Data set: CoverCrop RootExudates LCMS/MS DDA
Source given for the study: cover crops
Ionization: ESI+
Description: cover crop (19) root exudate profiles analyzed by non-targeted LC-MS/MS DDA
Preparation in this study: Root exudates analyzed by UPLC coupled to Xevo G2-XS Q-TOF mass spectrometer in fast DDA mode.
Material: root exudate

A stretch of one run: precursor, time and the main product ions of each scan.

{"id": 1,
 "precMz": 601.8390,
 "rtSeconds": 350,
 "Mz": [601.8302, 584.2722, 556.1361, 529.3012, 519.1391, 447.2207, 436.1136, 409.3011, 339.1595, 323.2307, 319.0529, 297.1208, 291.2108, 277.0549, 237.1172, 209.1213, 188.1027, 184.0790, 179.0506, 166.0950, 166.0827, 152.0636, 144.0806, 144.0750, 143.0938, 133.0950, 133.0833, 89.0602],
 "int": [30, 23, 23, 29, 24, 23, 24, 29, 35, 24, 25, 32, 33, 23, 23, 28, 95, 33, 25, 100, 25, 42, 71, 58, 27, 40, 83, 32]}

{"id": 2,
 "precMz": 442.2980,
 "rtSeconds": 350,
 "Mz": [442.3028, 425.1674, 424.3194, 424.2180, 424.1357, 395.2238, 361.0943, 342.2582, 325.1548, 319.1365, 293.0732, 266.1528, 265.0921, 261.1088, 256.2353, 226.0916, 199.1843, 195.0612, 192.1420, 189.1346, 166.1260, 164.1373, 160.0814, 155.1057, 154.0999, 149.0274, 145.0972, 132.1031, 130.0677, 128.1094, 124.0421, 114.0928, 112.0839, 97.1052, 70.0722, 70.0649],
 "int": [8, 10, 9, 8, 8, 10, 15, 8, 7, 8, 9, 10, 9, 7, 8, 10, 7, 8, 11, 9, 12, 9, 10, 10, 8, 8, 8, 10, 11, 8, 13, 65, 13, 14, 19, 100]}

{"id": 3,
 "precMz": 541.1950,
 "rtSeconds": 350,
 "Mz": [524.2906, 524.2156, 524.1977, 523.2125, 523.1866, 518.0179, 511.2097, 491.2710, 482.2786, 469.3792, 469.2322, 453.1625, 414.1624, 412.1760, 409.8350, 394.1881, 368.1936, 358.2838, 335.1701, 334.1807, 334.1617, 330.2281, 324.2465, 318.2147, 317.1602, 317.0380, 313.1817, 303.7545, 299.1188, 290.1817, 251.1075, 243.0878, 233.1587, 231.1081, 210.1478, 184.0403],
 "int": [17, 21, 25, 100, 10, 7, 8, 7, 7, 9, 12, 8, 8, 20, 7, 12, 7, 7, 7, 12, 15, 7, 8, 9, 7, 8, 9, 15, 7, 11, 7, 8, 12, 19, 9, 7]}

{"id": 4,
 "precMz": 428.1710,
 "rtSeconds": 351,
 "Mz": [411.1104, 398.1810, 398.1544, 397.1816, 309.2662, 269.1257, 268.1219, 254.9949, 236.1330, 224.1328, 209.1068, 202.0464, 197.1107, 196.1016, 159.1021, 149.1382, 143.0796, 143.0720, 70.0670],
 "int": [2, 2, 2, 5, 2, 15, 100, 4, 2, 7, 5, 3, 3, 28, 2, 2, 3, 6, 3]}

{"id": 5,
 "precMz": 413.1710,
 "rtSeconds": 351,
 "Mz": [413.1731, 400.2063, 396.2762, 384.1713, 349.2013, 339.1913, 331.1810, 308.2104, 299.2104, 287.2311, 285.9358, 280.1175, 270.1300, 269.2242, 255.2155, 254.1031, 252.1318, 251.1747, 251.1258, 229.1534, 210.1166, 207.0731, 207.0639, 196.1351, 195.0961, 185.0345, 165.1426, 162.0700, 156.0522, 149.0252, 138.1288, 125.0975, 114.0984, 114.0933, 112.1138, 95.0622],
 "int": [21, 8, 7, 7, 81, 7, 8, 12, 9, 10, 6, 8, 13, 7, 13, 15, 10, 9, 100, 15, 20, 19, 32, 8, 7, 9, 6, 8, 9, 56, 7, 8, 15, 14, 7, 11]}

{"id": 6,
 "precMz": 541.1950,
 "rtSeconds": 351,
 "Mz": [525.2627, 524.2111, 523.4033, 523.2135, 507.2559, 497.2264, 488.3570, 476.3517, 463.8126, 463.2297, 438.1921, 437.2958, 426.6894, 421.1663, 412.1710, 407.1646, 396.1741, 384.1945, 382.1480, 381.2549, 380.0934, 379.1567, 342.1989, 334.1840, 332.1460, 316.1455, 306.2799, 231.0868, 217.1053, 207.1277, 186.1283, 177.0764, 160.0906, 149.0934, 148.0434, 104.1114],
 "int": [11, 27, 13, 100, 11, 19, 14, 12, 13, 15, 20, 12, 12, 14, 12, 11, 11, 11, 11, 11, 17, 13, 12, 16, 18, 14, 11, 12, 10, 11, 14, 26, 13, 15, 14, 12]}

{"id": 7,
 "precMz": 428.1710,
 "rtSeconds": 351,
 "Mz": [428.1727, 397.1782, 397.1474, 390.2243, 352.0029, 349.1156, 338.6973, 286.1731, 275.0640, 269.1315, 269.1207, 268.1226, 228.1772, 224.1370, 224.1289, 221.0659, 215.0841, 209.1056, 207.0634, 202.0524, 197.1028, 196.1826, 196.1246, 196.1095, 196.0994, 172.1471, 162.1058, 160.0739, 149.1005, 143.0830, 143.0744, 141.1326, 114.0899, 98.1002, 93.0732, 70.0641],
 "int": [3, 4, 5, 3, 4, 3, 3, 3, 4, 13, 5, 100, 3, 13, 4, 3, 3, 6, 4, 3, 3, 3, 3, 10, 17, 3, 5, 5, 5, 3, 8, 3, 3, 3, 5, 5]}

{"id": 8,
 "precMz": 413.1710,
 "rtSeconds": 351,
 "Mz": [413.1679, 369.0937, 360.2479, 350.2057, 349.2061, 349.1863, 326.2790, 315.0848, 308.1406, 299.1644, 294.0801, 265.1037, 255.2313, 254.1102, 253.1526, 251.1622, 251.1257, 213.2131, 213.1263, 210.1257, 210.1179, 210.0255, 207.0691, 207.0600, 197.0791, 180.0857, 175.0917, 171.0678, 160.0740, 149.0246, 143.0935, 131.0899, 114.0939, 107.0871, 100.1163, 100.0889],
 "int": [8, 6, 7, 19, 29, 9, 6, 6, 6, 8, 8, 7, 6, 13, 6, 8, 100, 10, 6, 5, 6, 6, 6, 7, 6, 5, 6, 15, 8, 42, 12, 5, 10, 6, 6, 9]}

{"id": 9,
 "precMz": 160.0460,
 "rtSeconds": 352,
 "Mz": [145.0883, 145.0501, 144.0830, 144.0540, 144.0429, 133.1065, 131.0488, 130.0716, 129.0602, 128.0502, 128.0436, 119.0850, 118.0605, 117.0594, 116.0621, 116.0487, 115.0553, 106.0649, 105.0740, 105.0579, 102.0510, 102.0457, 101.0395, 101.0341, 91.0537, 90.0457, 89.0456, 89.0393, 77.0449],
 "int": [3, 8, 4, 4, 2, 3, 2, 7, 16, 13, 4, 3, 4, 100, 3, 3, 4, 2, 2, 3, 5, 11, 3, 4, 7, 17, 7, 12, 5]}

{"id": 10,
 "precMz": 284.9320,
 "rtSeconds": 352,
 "Mz": [279.8726, 268.2110, 264.1159, 257.1152, 245.1137, 240.0936, 228.1749, 227.1396, 225.1305, 224.1219, 222.9690, 211.1387, 204.0930, 184.1258, 183.1675, 173.0593, 172.1113, 160.9809, 160.9681, 160.1146, 160.0577, 159.1148, 141.0500, 139.1097, 135.1224, 135.0555, 125.0060, 125.0009, 124.9921, 98.9928, 98.9858, 91.0589, 80.9757, 80.9698, 63.0085, 63.0020],
 "int": [5, 25, 5, 5, 7, 9, 5, 7, 11, 9, 9, 5, 6, 5, 8, 5, 7, 10, 6, 5, 5, 9, 5, 6, 9, 8, 10, 9, 11, 26, 100, 9, 19, 6, 6, 5]}

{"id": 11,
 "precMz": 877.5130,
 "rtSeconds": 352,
 "Mz": [877.5213, 860.5776, 833.1979, 831.5031, 819.5285, 819.5063, 818.5372, 815.2477, 772.3149, 749.8005, 733.4365, 718.1483, 716.7438, 692.3081, 685.4363, 675.3066, 675.2911, 671.2282, 637.0892, 628.8553, 628.3536, 596.3539, 595.3613, 566.7312, 500.2417, 438.1373, 387.2039, 386.2108, 385.2082, 335.1273, 310.1856, 268.1264, 233.1262, 135.0876, 130.0557],
 "int": [14, 8, 6, 9, 18, 13, 7, 13, 10, 9, 7, 8, 12, 6, 10, 10, 6, 8, 7, 8, 7, 10, 20, 8, 8, 6, 7, 70, 100, 9, 11, 6, 12, 6, 13]}

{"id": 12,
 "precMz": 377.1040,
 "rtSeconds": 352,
 "Mz": [363.1514, 362.1410, 362.1282, 361.1531, 361.1339, 361.1077, 359.2231, 346.1608, 312.1238, 302.1055, 301.0690, 285.0793, 284.1187, 275.1620, 272.1662, 271.1303, 271.1040, 270.1254, 269.1046, 266.1053, 260.1040, 247.0906, 246.0986, 246.0845, 240.1758, 214.1261, 213.2017, 199.0802, 160.0777, 146.1054, 145.0533, 136.1240, 130.0676, 118.0653, 109.1096, 95.0545],
 "int": [23, 34, 20, 35, 52, 21, 26, 23, 15, 26, 15, 15, 18, 19, 16, 25, 25, 38, 17, 20, 51, 15, 100, 29, 16, 18, 23, 22, 32, 28, 23, 20, 41, 19, 39, 19]}

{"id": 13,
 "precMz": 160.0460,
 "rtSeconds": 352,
 "Mz": [146.0652, 145.0569, 145.0505, 145.0391, 144.0770, 144.0530, 144.0438, 132.0442, 130.0712, 130.0603, 129.0564, 128.0605, 128.0503, 119.0871, 118.0664, 118.0598, 117.0570, 116.0530, 116.0443, 115.0551, 105.0728, 102.0478, 101.0486, 101.0373, 91.0526, 90.0483, 89.0398, 78.0466, 78.0391, 77.0456, 77.0370],
 "int": [4, 18, 16, 2, 5, 4, 5, 4, 2, 2, 23, 4, 14, 3, 4, 5, 100, 10, 2, 15, 3, 17, 2, 5, 3, 24, 18, 3, 2, 4, 2]}

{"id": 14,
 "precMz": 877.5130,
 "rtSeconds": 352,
 "Mz": [869.3991, 846.5093, 831.3845, 822.1566, 820.0244, 784.3375, 782.3528, 750.4349, 744.4130, 701.6688, 699.1635, 694.7074, 687.2466, 637.9669, 637.7590, 631.6931, 611.2117, 600.9290, 596.3511, 494.1749, 467.0852, 463.1910, 453.1743, 386.2118, 385.2323, 385.2080, 339.9526, 283.1969, 242.1443, 215.1533, 197.1427],
 "int": [23, 8, 11, 7, 9, 7, 8, 14, 7, 16, 18, 7, 8, 10, 11, 7, 7, 8, 10, 8, 9, 11, 8, 34, 8, 100, 7, 11, 8, 10, 20]}

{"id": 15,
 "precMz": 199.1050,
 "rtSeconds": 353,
 "Mz": [185.1201, 185.1078, 184.1126, 183.1104, 183.0947, 182.1040, 182.0943, 171.1090, 170.0968, 169.0916, 169.0848, 168.0821, 157.0944, 156.0817, 155.0744, 154.0726, 154.0635, 144.0799, 143.0869, 143.0796, 142.0667, 141.0687, 129.0711, 128.0715, 128.0618, 115.0584],
 "int": [15, 4, 100, 3, 2, 3, 5, 6, 21, 8, 9, 23, 3, 10, 5, 3, 5, 3, 4, 3, 2, 3, 2, 3, 5, 3]}

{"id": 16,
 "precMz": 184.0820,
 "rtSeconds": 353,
 "Mz": [182.0967, 170.0978, 169.0903, 169.0692, 168.0818, 167.0784, 166.0661, 157.1094, 157.0940, 156.0933, 156.0850, 155.0741, 155.0650, 154.0664, 144.0798, 143.0869, 143.0652, 142.0773, 141.0724, 141.0654, 140.0574, 140.0480, 139.0612, 130.0700, 130.0632, 129.0725, 129.0621, 128.0706, 128.0631, 127.0540, 126.0488, 116.0616, 115.0568, 103.0549, 102.0518, 98.9868],
 "int": [17, 9, 28, 3, 100, 9, 3, 3, 3, 2, 12, 9, 7, 33, 7, 5, 2, 17, 9, 3, 3, 4, 3, 7, 9, 3, 6, 13, 65, 6, 5, 3, 12, 3, 2, 2]}

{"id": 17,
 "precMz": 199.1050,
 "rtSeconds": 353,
 "Mz": [185.1174, 184.1134, 183.0988, 182.0954, 172.1084, 171.1066, 170.0969, 169.0897, 168.0838, 168.0762, 157.1005, 156.0804, 155.0720, 154.0651, 153.0656, 144.0787, 143.0879, 142.0818, 142.0724, 132.0837, 129.0754, 129.0653, 128.0640, 127.0549],
 "int": [5, 100, 6, 9, 2, 5, 21, 27, 10, 6, 3, 7, 3, 5, 2, 3, 4, 4, 4, 3, 2, 2, 8, 2]}

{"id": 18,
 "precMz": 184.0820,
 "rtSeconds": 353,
 "Mz": [182.0978, 170.0971, 169.1147, 169.1048, 169.0905, 169.0769, 168.0815, 167.0740, 157.0932, 156.0865, 156.0759, 155.0860, 155.0721, 155.0583, 154.0740, 154.0639, 153.0568, 152.0632, 144.0794, 143.0666, 142.0883, 142.0729, 141.0681, 140.0506, 130.0648, 129.0701, 129.0591, 128.0662, 128.0586, 127.0558, 116.0631, 116.0530, 115.0519, 103.0557, 91.0515, 87.0306],
 "int": [18, 17, 5, 4, 23, 5, 100, 7, 4, 6, 12, 5, 8, 7, 15, 39, 3, 4, 7, 11, 7, 8, 13, 5, 11, 22, 5, 22, 34, 14, 4, 3, 6, 4, 3, 3]}

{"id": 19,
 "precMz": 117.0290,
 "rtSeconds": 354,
 "Mz": [90.0565, 90.0445, 89.0389, 77.0379],
 "int": [4, 28, 100, 3]}

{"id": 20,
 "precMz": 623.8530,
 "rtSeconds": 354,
 "Mz": [623.8474, 606.3265, 580.4506, 560.2105, 560.1160, 488.3990, 482.3116, 428.1349, 421.0359, 352.1671, 306.0413, 298.0979, 288.2521, 232.1297, 210.1579, 210.1194, 188.0995, 177.1098, 166.0858, 160.0746, 144.0793, 144.0715, 133.0839, 122.0739, 114.0932, 89.0636],
 "int": [40, 30, 35, 31, 51, 25, 27, 28, 25, 25, 27, 26, 26, 31, 38, 57, 100, 41, 54, 31, 77, 61, 70, 29, 45, 38]}

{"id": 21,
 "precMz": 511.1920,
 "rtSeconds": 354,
 "Mz": [493.2835, 479.3645, 475.2525, 467.3016, 452.1453, 450.1382, 443.1823, 423.3109, 412.2513, 409.7563, 404.2090, 370.1180, 354.7827, 352.2629, 307.1677, 301.1182, 300.1124, 296.7571, 295.8958, 287.1534, 271.1350, 229.1239, 198.1553, 196.1710, 185.0812, 176.0763, 170.0563, 160.0803, 160.0666, 135.0850, 130.0661, 114.1009, 114.0928, 107.0925, 96.0805, 70.0675],
 "int": [20, 19, 30, 26, 27, 19, 20, 25, 24, 19, 28, 23, 24, 20, 20, 36, 100, 26, 27, 38, 32, 28, 21, 20, 40, 21, 21, 51, 31, 26, 51, 27, 38, 24, 23, 18]}

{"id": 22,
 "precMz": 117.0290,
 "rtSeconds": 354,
 "Mz": [91.0544, 90.0464, 89.0388, 77.0413],
 "int": [3, 28, 100, 4]}

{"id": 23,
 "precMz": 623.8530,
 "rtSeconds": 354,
 "Mz": [615.9841, 606.2830, 606.2397, 606.2044, 593.2126, 580.3815, 555.3720, 506.3758, 480.3527, 480.1681, 478.1990, 472.3002, 463.1617, 458.8451, 444.7527, 415.1662, 404.1392, 375.2260, 360.1626, 341.2528, 279.1193, 278.1255, 255.1078, 200.0741, 160.0810, 160.0693, 148.0654, 144.0763, 133.0853, 104.1156, 90.0684, 89.0582],
 "int": [58, 46, 66, 48, 69, 46, 100, 53, 60, 86, 97, 80, 58, 47, 52, 63, 51, 54, 49, 50, 49, 68, 43, 47, 55, 65, 76, 98, 50, 47, 44, 49]}

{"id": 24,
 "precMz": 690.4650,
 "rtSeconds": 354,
 "Mz": [682.9927, 672.4618, 656.0117, 637.1498, 613.1787, 610.4384, 591.9297, 580.2474, 580.1998, 569.2205, 557.1970, 551.8098, 547.4398, 512.1642, 511.3100, 506.8486, 496.2971, 491.7457, 486.6608, 457.7158, 442.0981, 431.0672, 378.1395, 337.1830, 273.1754, 235.0639, 231.1655, 207.0788, 160.0877, 160.0708, 103.0379],
 "int": [51, 53, 97, 49, 68, 53, 100, 76, 72, 100, 57, 96, 61, 76, 94, 50, 81, 64, 65, 67, 83, 50, 61, 100, 54, 100, 72, 61, 56, 54, 62]}

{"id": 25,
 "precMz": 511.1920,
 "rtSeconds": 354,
 "Mz": [493.2771, 481.2177, 465.2896, 464.2878, 447.1965, 431.3326, 365.1614, 345.1180, 331.2600, 326.2008, 316.1273, 314.2643, 313.2201, 301.1286, 301.1152, 300.1153, 297.1487, 284.1190, 279.1813, 276.7307, 273.1011, 267.1120, 261.1016, 258.0776, 255.1169, 228.1649, 185.0795, 182.1555, 171.0942, 160.0756, 144.0869, 143.0902, 130.0706, 127.0396, 123.0831, 84.0856],
 "int": [28, 35, 48, 25, 26, 19, 21, 22, 33, 26, 21, 41, 25, 36, 30, 100, 21, 21, 27, 23, 21, 29, 20, 24, 32, 34, 31, 21, 33, 36, 21, 20, 24, 30, 22, 24]}

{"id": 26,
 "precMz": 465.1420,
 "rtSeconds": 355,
 "Mz": [435.1801, 435.1510, 434.1474, 401.1572, 368.2151, 336.1512, 326.1589, 288.1356, 288.1219, 287.1208, 273.0991, 258.1165, 258.1021, 257.1085, 256.1006, 255.0951, 244.0995, 243.0943, 241.1642, 137.0500],
 "int": [2, 12, 42, 2, 3, 2, 2, 5, 5, 53, 3, 10, 2, 100, 30, 4, 5, 38, 3, 2]}

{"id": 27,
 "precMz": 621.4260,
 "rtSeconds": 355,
 "Mz": [613.9537, 613.4396, 613.4216, 612.9609, 612.9362, 612.4667, 612.4323, 605.3688, 558.9126, 558.4102, 556.4106, 550.4184, 550.3972, 549.8944, 549.4226, 549.4036, 542.3948, 501.3926, 492.8642, 492.3752, 492.3541, 491.2078, 464.3403, 462.8601, 445.1665, 420.3234, 395.6847, 362.7271, 329.1573, 277.0652, 273.1027, 228.1891, 227.1786, 210.1463, 160.0739, 114.0936],
 "int": [23, 36, 27, 35, 44, 53, 54, 25, 40, 25, 62, 29, 42, 70, 41, 100, 23, 25, 50, 25, 50, 42, 46, 27, 24, 75, 25, 23, 30, 36, 27, 25, 22, 38, 25, 37]}

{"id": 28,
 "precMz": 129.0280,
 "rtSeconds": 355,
 "Mz": [127.0557, 127.0467, 125.0331, 115.0542, 103.0499, 102.0466, 101.0356, 95.0136, 88.0372, 78.0528, 78.0475, 78.0429, 77.9519, 77.0394, 76.0302, 74.0226, 74.0086, 64.0310, 51.0247],
 "int": [8, 4, 5, 14, 46, 100, 4, 4, 6, 23, 14, 4, 3, 24, 5, 14, 3, 4, 5]}

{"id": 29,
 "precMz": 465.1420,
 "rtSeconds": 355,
 "Mz": [435.1533, 434.1479, 391.2913, 388.1438, 370.1378, 356.2962, 288.1248, 287.1310, 287.1193, 273.1068, 258.1127, 258.1015, 257.1076, 256.1117, 256.0995, 255.0925, 244.0965, 243.0938, 242.0900],
 "int": [11, 37, 3, 4, 5, 3, 8, 12, 49, 2, 14, 3, 100, 14, 45, 9, 10, 65, 2]}

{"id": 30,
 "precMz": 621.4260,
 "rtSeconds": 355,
 "Mz": [614.4343, 613.9253, 613.4241, 612.9351, 591.2041, 585.1697, 578.2433, 558.4268, 557.9247, 555.9185, 555.8947, 549.9068, 549.8882, 549.4349, 549.4145, 549.3922, 548.9063, 514.3552, 492.3578, 464.8164, 464.3732, 435.8166, 407.7914, 406.7259, 371.2910, 273.1772, 262.1194, 258.1143, 249.1191, 207.0715, 203.1479, 141.1293, 120.0885],
 "int": [22, 23, 27, 38, 27, 22, 29, 19, 26, 42, 28, 60, 26, 18, 62, 100, 67, 21, 46, 22, 27, 20, 21, 19, 24, 17, 31, 21, 25, 20, 18, 18, 22]}

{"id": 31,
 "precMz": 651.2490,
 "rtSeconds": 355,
 "Mz": [634.4701, 621.2183, 608.1927, 590.2945, 562.2069, 546.2744, 544.2555, 531.9344, 523.1929, 504.2620, 499.3896, 489.1180, 488.1765, 487.1734, 483.7275, 457.2759, 444.1931, 425.0913, 421.1220, 360.2962, 346.1565, 328.1552, 324.7570, 314.2459, 243.1199, 224.1387, 208.0617, 207.0702, 193.0275, 180.1644, 160.0702, 147.0772, 141.0922, 118.0955],
 "int": [83, 100, 41, 42, 49, 49, 82, 69, 69, 47, 73, 59, 41, 54, 72, 47, 63, 64, 46, 54, 59, 46, 67, 71, 45, 63, 40, 54, 76, 65, 41, 48, 48, 98]}

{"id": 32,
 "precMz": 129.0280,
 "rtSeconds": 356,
 "Mz": [127.0639, 127.0564, 121.9658, 120.9706, 115.0603, 103.0550, 102.0487, 101.0454, 101.0368, 89.0410, 78.0429, 77.0393, 76.0335, 75.0216, 60.0037],
 "int": [5, 31, 5, 5, 8, 67, 100, 8, 7, 13, 6, 64, 7, 9, 7]}

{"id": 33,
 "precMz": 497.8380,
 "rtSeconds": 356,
 "Mz": [470.1064, 468.1718, 467.2403, 439.3763, 431.1482, 425.3278, 423.2043, 416.3187, 410.8098, 380.8268, 378.3042, 368.7798, 361.3052, 352.7856, 342.2330, 341.2576, 338.1607, 322.2621, 301.1173, 296.2509, 284.2317, 279.2077, 273.1429, 268.2148, 250.0820, 245.1853, 228.1574, 218.1528, 207.0675, 203.1066, 196.1728, 160.0763, 114.0922, 112.0806, 100.1115, 77.0456],
 "int": [9, 10, 12, 9, 9, 10, 10, 19, 14, 16, 10, 12, 9, 41, 12, 30, 14, 11, 11, 14, 10, 11, 10, 16, 14, 18, 25, 10, 10, 9, 15, 14, 100, 11, 9, 11]}

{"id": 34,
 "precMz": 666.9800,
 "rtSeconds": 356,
 "Mz": [666.9770, 661.8292, 659.4897, 659.0160, 658.9857, 658.4902, 658.4644, 657.9910, 633.8702, 602.9879, 601.9584, 601.4501, 596.2350, 595.4606, 594.4609, 585.9538, 575.9458, 571.1742, 567.4150, 545.4117, 544.4165, 538.9146, 538.4431, 538.4184, 529.9193, 522.4136, 496.1813, 482.3733, 465.8795, 453.8327, 397.3105, 341.2399, 324.1573, 227.1849, 196.1738, 104.1055],
 "int": [100, 18, 10, 11, 52, 33, 11, 46, 10, 29, 11, 10, 15, 24, 20, 11, 13, 15, 11, 17, 11, 25, 15, 12, 18, 11, 10, 13, 18, 21, 14, 15, 13, 12, 11, 11]}

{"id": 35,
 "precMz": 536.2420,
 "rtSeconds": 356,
 "Mz": [478.1948, 477.1915, 459.1392, 420.0584, 160.0808],
 "int": [24, 100, 4, 6, 2]}

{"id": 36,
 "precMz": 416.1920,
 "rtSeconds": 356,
 "Mz": [408.3432, 402.1371, 402.1189, 399.2263, 398.2485, 335.1503, 334.1514, 334.1378, 323.1619, 321.1834, 311.1179, 295.0522, 276.1116, 272.1384, 265.2276, 259.0979, 245.0532, 230.1097, 227.1159, 220.1040, 218.1716, 218.1347, 213.1975, 206.1160, 196.1686, 193.1377, 183.0471, 167.1083, 146.0434, 145.0537, 142.1249, 114.0920, 109.1036, 101.0053, 100.0447, 97.0214],
 "int": [20, 13, 24, 17, 14, 41, 100, 89, 14, 11, 17, 15, 12, 23, 13, 26, 13, 16, 16, 13, 21, 26, 12, 12, 22, 12, 13, 11, 12, 13, 13, 45, 15, 12, 16, 13]}

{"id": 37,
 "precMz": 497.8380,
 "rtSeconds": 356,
 "Mz": [492.3821, 454.3406, 436.3273, 414.3362, 407.2051, 380.1039, 359.2842, 355.2147, 353.1925, 341.2520, 341.2394, 340.2618, 338.1756, 338.1613, 336.1064, 326.2921, 323.2325, 304.7610, 288.1024, 279.2145, 275.1975, 272.1179, 269.2210, 228.1843, 228.1598, 213.2000, 210.1502, 209.1670, 196.1701, 188.1150, 184.1338, 163.1199, 155.1053, 128.0721, 127.0655, 114.0926],
 "int": [9, 24, 9, 7, 7, 7, 7, 9, 8, 15, 19, 7, 7, 8, 14, 7, 7, 7, 8, 11, 9, 10, 9, 14, 17, 9, 17, 10, 18, 7, 10, 9, 9, 14, 9, 100]}

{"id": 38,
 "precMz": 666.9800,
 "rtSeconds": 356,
 "Mz": [666.9860, 659.4731, 659.0115, 658.9881, 658.4878, 657.9871, 649.4846, 638.6678, 636.2131, 631.3507, 603.9576, 601.9506, 601.4478, 595.4515, 594.9542, 586.4705, 538.4096, 538.2606, 537.9199, 536.6549, 529.9053, 523.1525, 510.3789, 506.3919, 490.4109, 488.3706, 467.3334, 464.9122, 453.3423, 425.3568, 410.3094, 228.1528, 224.1377, 210.1584, 160.0856, 114.0915],
 "int": [100, 9, 9, 10, 16, 31, 10, 7, 6, 7, 5, 6, 8, 12, 9, 7, 6, 6, 7, 5, 5, 6, 5, 5, 5, 6, 10, 5, 11, 9, 6, 6, 5, 7, 7, 5]}

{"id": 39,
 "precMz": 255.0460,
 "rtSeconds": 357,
 "Mz": [210.0751, 209.0711, 182.0800, 182.0600, 181.0764, 154.0663],
 "int": [8, 100, 5, 4, 90, 12]}

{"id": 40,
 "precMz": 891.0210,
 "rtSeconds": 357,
 "Mz": [748.4488, 747.4502, 650.3928, 649.3946, 641.8714, 596.3619, 579.8587, 386.2308, 386.2100, 385.2086, 310.1690],
 "int": [3, 3, 3, 8, 2, 2, 2, 6, 25, 100, 2]}
